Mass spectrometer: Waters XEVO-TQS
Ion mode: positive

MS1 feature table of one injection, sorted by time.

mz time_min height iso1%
55.873 8.82 1.7e7 -
61.381 8.82 1.7e7 -
55.809 8.82 1.5e7 -
59.331 8.82 1.2e7 -
84.373 8.82 1.2e7 -
141.819 8.82 1.2e7 -
99.359 8.82 1.1e7 -
127.666 8.82 1.1e7 -
127.089 8.82 1.0e7 -
59.203 8.82 1.0e7 -
160.327 8.82 1.0e7 -
139.193 8.82 1.0e7 -
98.655 8.82 1.0e7 -
161.992 8.82 9.9e6 -
86.358 8.82 9.8e6 -
144.188 8.82 9.8e6 -
128.498 8.82 9.5e6 -
174.223 8.82 9.5e6 -
142.075 8.82 9.4e6 -
72.012 8.82 9.4e6 -
146.046 8.82 9.4e6 -
82.708 8.82 9.4e6 -
125.232 8.82 8.9e6 -
197.021 8.82 8.8e6 -
161.863 8.82 8.7e6 -
139.706 8.82 8.6e6 -
96.413 8.85 1.5e7 -
82.900 8.85 1.4e7 -
112.040 8.85 1.1e7 -
158.469 8.85 1.0e7 -
72.076 8.85 1.0e7 -
192.154 8.85 1.0e7 -
146.174 8.85 9.6e6 -
141.050 8.85 9.6e6 -
116.266 8.85 9.5e6 -
142.844 8.85 9.5e6 -
115.946 8.85 9.4e6 -
162.248 8.85 9.4e6 -
116.138 8.85 8.6e6 -
145.789 8.85 8.6e6 -
146.686 8.85 8.2e6 -
197.085 9.09 9.8e6 -
61.381 9.13 1.8e7 -
56.129 9.13 1.8e7 -
56.257 9.13 1.3e7 -
129.715 9.13 1.2e7 -
73.805 9.13 1.2e7 -
83.284 9.13 1.1e7 -
162.568 9.13 1.1e7 -
146.110 9.13 1.0e7 -
163.464 9.13 1.0e7 -
85.333 9.13 1.0e7 -
111.976 9.13 1.0e7 -
191.898 9.13 9.9e6 -
174.095 9.13 9.4e6 -
174.031 9.13 9.2e6 -
218.921 9.13 9.2e6 -
126.897 9.13 9.0e6 -
157.060 9.13 8.9e6 -
141.371 9.13 8.3e6 -
55.809 9.16 1.7e7 -
55.745 9.16 1.6e7 -
55.873 9.16 1.6e7 -
55.616 9.16 1.5e7 -
55.681 9.16 1.4e7 -
97.438 9.16 1.3e7 -
59.459 9.16 1.3e7 -
116.458 9.16 1.2e7 -
116.202 9.16 1.1e7 -
59.267 9.16 1.1e7 -
59.139 9.16 1.0e7 -
74.318 9.16 1.0e7 -
72.076 9.16 9.8e6 -
162.120 9.16 9.7e6 -
158.469 9.16 9.7e6 -
162.184 9.16 9.6e6 -
160.198 9.16 9.5e6 -
84.757 9.16 9.3e6 -
140.346 9.16 9.1e6 -
98.398 9.16 9.0e6 -
102.945 9.16 9.0e6 -
116.074 9.16 9.0e6 -
59.011 9.16 8.9e6 -
114.153 9.16 8.7e6 -
74.382 9.16 8.1e6 -
146.302 9.16 7.9e6 -
60.484 9.19 1.9e7 -
56.193 9.19 1.5e7 -
179.538 9.19 1.4e7 -
119.404 9.19 1.4e7 -
74.062 9.19 1.3e7 -
59.331 9.19 1.2e7 -
59.203 9.19 1.1e7 -
73.677 9.19 1.1e7 -
159.942 9.19 1.1e7 -
59.395 9.19 1.0e7 -
117.931 9.19 9.9e6 -
160.262 9.19 9.8e6 -
82.772 9.19 9.4e6 -
169.932 9.19 9.2e6 -
132.661 9.19 9.2e6 -
115.242 9.19 9.1e6 -
155.588 9.19 9.1e6 -
145.982 9.19 8.9e6 -
145.853 9.19 8.2e6 -
96.413 9.23 1.4e7 -
111.527 9.23 1.3e7 -
141.243 9.23 1.2e7 -
173.967 9.23 1.1e7 -
130.484 9.23 1.1e7 -
74.254 9.23 1.1e7 -
71.884 9.23 1.0e7 -
117.995 9.23 1.0e7 -
170.829 9.23 9.8e6 -
116.394 9.23 9.8e6 -
146.046 9.23 9.5e6 -
87.767 9.23 8.9e6 -
144.252 9.23 8.8e6 -
158.918 9.23 8.5e6 -
171.405 9.23 8.1e6 -
219.241 9.33 1.1e7 -
98.719 9.33 1.1e7 -
219.113 9.33 1.1e7 -
219.369 9.36 9.6e6 -
159.814 9.36 6.0e6 -
278.538 9.40 1.1e7 -
126.961 9.47 1.0e7 -
219.177 9.47 1.0e7 -
59.459 9.50 1.6e7 -
56.257 9.50 1.4e7 -
111.527 9.50 1.1e7 -
141.307 9.50 1.1e7 -
159.110 9.50 1.0e7 -
112.680 9.50 1.0e7 -
115.946 9.50 1.0e7 -
116.330 9.50 9.9e6 -
73.805 9.50 9.8e6 -
72.012 9.50 9.7e6 -
141.947 9.50 9.5e6 -
177.489 9.50 9.5e6 -
132.597 9.50 8.8e6 -
56.065 9.53 1.7e7 -
61.381 9.53 1.7e7 -
55.745 9.53 1.7e7 -
56.193 9.53 1.5e7 -
145.533 9.53 1.4e7 -
88.087 9.53 1.2e7 -
55.616 9.53 1.2e7 -
161.607 9.53 1.2e7 -
116.202 9.53 1.2e7 -
157.637 9.53 1.2e7 -
74.190 9.53 1.1e7 -
160.455 9.53 1.1e7 -
171.149 9.53 1.1e7 -
72.268 9.53 1.0e7 -
115.114 9.53 1.0e7 -
55.552 9.53 1.0e7 -
82.772 9.53 1.0e7 -
116.074 9.53 9.7e6 -
159.046 9.53 9.5e6 -
73.741 9.53 9.5e6 -
139.193 9.53 9.3e6 -
126.385 9.53 8.4e6 -
144.124 9.53 8.3e6 -
69.899 9.53 8.3e6 -
132.021 9.53 8.2e6 -
55.873 9.57 1.5e7 -
56.321 9.57 1.5e7 -
55.681 9.57 1.5e7 -
97.438 9.57 1.3e7 -
163.464 9.57 1.2e7 -
59.267 9.57 1.1e7 -
84.885 9.57 1.0e7 -
102.049 9.57 1.0e7 -
84.821 9.57 1.0e7 -
120.749 9.57 9.9e6 -
162.056 9.57 9.8e6 -
143.100 9.57 9.6e6 -
192.282 9.57 9.0e6 -
173.903 9.57 8.9e6 -
74.318 9.57 8.7e6 -
55.809 9.60 1.6e7 -
59.203 9.60 1.3e7 -
74.126 9.60 1.3e7 -
59.139 9.60 1.3e7 -
74.062 9.60 1.3e7 -
59.331 9.60 1.2e7 -
59.075 9.60 1.1e7 -
117.611 9.60 1.1e7 -
132.213 9.60 1.1e7 -
143.356 9.60 1.0e7 -
114.857 9.60 9.0e6 -
114.921 9.60 8.9e6 -
192.218 9.64 1.1e7 -
218.921 9.64 9.0e6 -
140.858 9.64 8.9e6 -
114.025 9.64 8.6e6 -
98.591 9.70 7.0e6 -
219.369 9.70 6.8e6 -
124.912 9.70 6.1e6 -
140.922 9.87 8.0e6 -
